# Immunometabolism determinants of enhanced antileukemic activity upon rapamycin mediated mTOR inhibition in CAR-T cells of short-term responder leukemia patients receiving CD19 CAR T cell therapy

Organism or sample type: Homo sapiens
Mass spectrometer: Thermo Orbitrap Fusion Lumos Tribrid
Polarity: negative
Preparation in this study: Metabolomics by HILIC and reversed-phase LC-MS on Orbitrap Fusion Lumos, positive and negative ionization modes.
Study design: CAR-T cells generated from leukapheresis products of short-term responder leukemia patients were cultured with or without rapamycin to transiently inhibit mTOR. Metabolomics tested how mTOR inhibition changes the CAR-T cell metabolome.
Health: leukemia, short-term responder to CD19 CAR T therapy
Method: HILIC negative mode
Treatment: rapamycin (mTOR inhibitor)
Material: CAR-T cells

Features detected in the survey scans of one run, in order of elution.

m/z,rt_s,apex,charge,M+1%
265.0566,397,1.6e5,-,-
114.9205,397,5.5e4,-,-
171.9864,397,4.4e4,-,-
283.2827,397,4.2e4,-,-
212.0023,398,5.6e4,-,-
98.9491,398,4.3e4,-,-
715.5125,398,4.1e4,-,-
169.0118,399,1.2e5,-,-
103.0401,399,2.8e5,-,-
114.9204,399,4.8e4,-,-
213.1133,400,4.5e4,-,-
134.8947,401,1.5e5,-,-
327.1805,402,1.1e5,-,-
714.5093,402,8.0e4,-,-
89.0130,403,4.4e4,-,-
88.0121,403,1.8e5,-,-
405.2681,403,5.3e4,-,-
87.0117,403,4.2e4,-,-
257.1759,404,5.6e4,-,-
317.1607,404,5.2e4,-,-
114.9205,404,4.6e4,-,-
173.0042,404,4.5e4,-,-
215.0020,405,1.0e5,-,-
139.0149,406,7.1e4,-,-
114.9205,406,6.1e4,-,-
345.9999,406,5.9e4,-,-
171.0775,406,1.6e5,-,-
180.0417,407,6.2e4,-,-
123.0088,407,4.1e4,-,-
688.4935,407,4.7e4,-,-
241.9963,408,1.5e5,-,-
222.1582,408,1.1e5,-,-
116.9338,408,1.1e5,-,-
327.1637,408,4.3e4,-,-
232.9247,408,1.4e5,-,-
150.0019,409,4.1e4,-,-
278.1847,409,4.4e4,-,-
327.1910,409,4.2e4,-,-
112.9892,410,1.1e5,-,-
87.0111,410,7.4e4,-,-
113.0357,410,4.7e4,-,-
245.8450,410,4.5e4,-,-
122.9805,410,4.0e4,-,-
112.9914,411,8.5e4,-,-
198.9543,411,5.3e4,-,-
116.9339,412,1.0e5,-,-
341.1794,412,4.4e4,-,-
116.0353,412,4.2e4,-,-
271.1915,412,4.1e4,-,-
111.0088,413,1.2e5,-,-
245.1031,413,7.0e4,-,-
351.2205,413,5.5e4,-,-
216.8537,413,4.8e4,-,-
260.0710,413,3.7e5,-,-
119.9470,413,8.1e4,-,-
341.2698,413,5.0e4,-,-
137.0276,413,4.3e4,-,-
333.1558,413,4.2e4,-,-
194.9886,413,4.1e4,-,-
132.9235,414,4.5e4,-,-
270.2156,414,4.4e4,-,-
224.0928,414,4.2e4,-,-
311.2230,414,4.2e4,-,-
116.9725,415,9.2e4,-,-
305.9869,415,5.2e4,-,-
207.9533,415,4.2e4,-,-
158.9467,415,4.0e4,-,-
126.9050,415,5.3e4,-,-
209.0455,416,1.7e5,-,-
242.9948,416,5.7e4,-,-
254.9610,416,5.1e4,-,-
114.9205,416,5.0e4,-,-
255.0875,416,4.6e4,-,-
214.1449,416,4.4e4,-,-
690.5083,416,4.2e4,-,-
242.4979,416,4.1e4,-,-
129.0193,416,4.1e5,1,7
215.0144,416,2.5e5,-,-
241.1082,416,7.9e4,-,-
111.0313,416,6.8e4,-,-
162.0421,416,5.5e4,-,-
217.0119,416,4.8e4,-,-
121.0295,417,4.5e5,-,-
285.9789,417,1.6e5,-,-
256.9611,417,8.8e4,-,-
285.2073,417,8.3e4,-,-
323.9612,417,7.9e4,-,-
285.8879,417,6.4e4,-,-
471.2238,417,5.6e4,-,-
126.0560,417,4.7e4,-,-
295.0854,417,4.7e4,-,-
210.8841,417,4.3e4,-,-
213.0171,417,3.7e5,-,-
220.1469,417,2.0e5,-,-
365.2674,417,1.5e5,1,28
341.9661,417,1.3e5,-,-
337.2363,417,8.9e4,-,-
167.9520,417,5.3e4,-,-
329.2336,417,4.1e4,-,-
375.1791,418,1.1e5,-,-
249.1860,418,5.1e4,-,-
407.1891,418,4.0e4,-,-
116.9340,418,1.0e5,-,-
221.0307,418,7.9e4,-,-
313.2386,418,6.3e4,-,-
378.1537,418,5.6e4,-,-
267.0905,419,1.8e5,-,-
295.1819,419,7.7e4,-,-
268.1303,419,8.4e4,-,-
485.0003,419,5.9e4,-,-
198.1136,419,4.0e4,-,-
114.9206,420,5.1e4,-,-
157.0619,421,4.6e5,1,8
223.0823,421,4.7e4,-,-
109.0408,421,1.9e5,-,-
196.9943,421,1.7e5,-,-
110.0248,421,1.0e5,-,-
288.0096,422,5.7e4,-,-
281.0143,422,5.0e4,-,-
147.0299,422,4.9e4,-,-
113.0244,422,2.1e5,-,-
248.0801,422,6.6e4,-,-
214.8327,422,4.5e4,-,-
112.9812,423,6.4e4,-,-
96.0091,423,4.9e4,-,-
229.1083,423,4.9e4,-,-
143.0462,424,7.4e4,-,-
273.1344,424,6.6e4,-,-
121.0139,424,5.1e4,-,-
114.9363,425,2.7e5,-,-
178.0439,425,4.1e4,-,-
154.0986,425,1.4e5,-,-
142.0228,425,5.7e4,-,-
163.0251,425,4.2e4,-,-
114.9204,426,4.3e4,-,-
265.0749,426,2.2e5,-,-
116.9343,427,1.1e5,-,-
242.1035,427,7.1e4,-,-
197.0932,427,6.7e4,-,-
156.9909,428,1.2e5,-,-
97.0295,429,9.8e4,-,-
141.0194,429,3.9e5,-,-
95.0139,429,6.7e4,-,-
112.0033,429,4.2e4,-,-
112.9821,430,5.8e4,-,-
277.1446,430,4.1e4,-,-
133.0506,431,6.0e4,-,-
160.9375,432,6.4e4,-,-
761.5831,432,1.9e5,1,49
71.0138,432,1.2e5,-,-
118.0227,432,5.0e4,-,-
764.5571,432,4.0e4,-,-
177.0405,433,4.8e5,-,-
160.0332,433,5.2e4,-,-
105.0194,433,4.5e4,-,-
112.9894,434,6.5e4,-,-
223.9543,434,2.4e5,-,-
227.9500,434,1.1e5,-,-
112.9898,434,6.8e4,-,-
87.0111,434,6.5e4,-,-
280.9322,436,5.9e4,-,-
216.9251,436,5.8e4,-,-
226.9785,436,5.6e4,-,-
291.9887,437,4.9e5,1,10
235.9736,437,5.8e4,-,-
218.9221,437,5.2e4,-,-
291.0334,438,1.2e5,-,-
231.9785,438,1.2e5,-,-
278.9333,438,9.8e4,-,-
267.9343,438,5.7e4,-,-
203.0230,439,4.4e4,-,-
112.0039,440,4.6e4,-,-
201.0255,440,2.5e5,1,23
116.9343,440,1.0e5,-,-
242.9665,441,4.1e5,1,19
170.8332,441,2.2e5,-,-
240.0362,441,2.2e5,1,13
239.9702,441,1.3e5,-,-
276.9364,441,1.5e5,-,-
232.9755,441,1.2e5,-,-
236.0777,441,6.6e4,-,-
241.9682,441,5.5e4,-,-
220.9960,441,4.8e4,-,-
222.8742,441,4.5e4,-,-
116.9343,442,9.0e4,-,-
175.9812,444,4.7e4,-,-
114.9205,444,4.4e4,-,-
237.9502,445,1.0e5,-,-
238.9689,445,7.1e4,-,-
192.9586,445,6.4e4,-,-
217.9605,446,1.8e5,-,-
225.9512,446,1.5e5,-,-
235.9793,446,7.9e4,-,-
219.9559,446,6.7e4,-,-
288.8988,446,4.5e4,-,-
224.8712,446,4.4e4,-,-
118.9182,446,2.0e5,-,-
219.9776,446,1.6e5,-,-
199.8499,446,1.5e5,-,-
245.8948,446,1.0e5,-,-
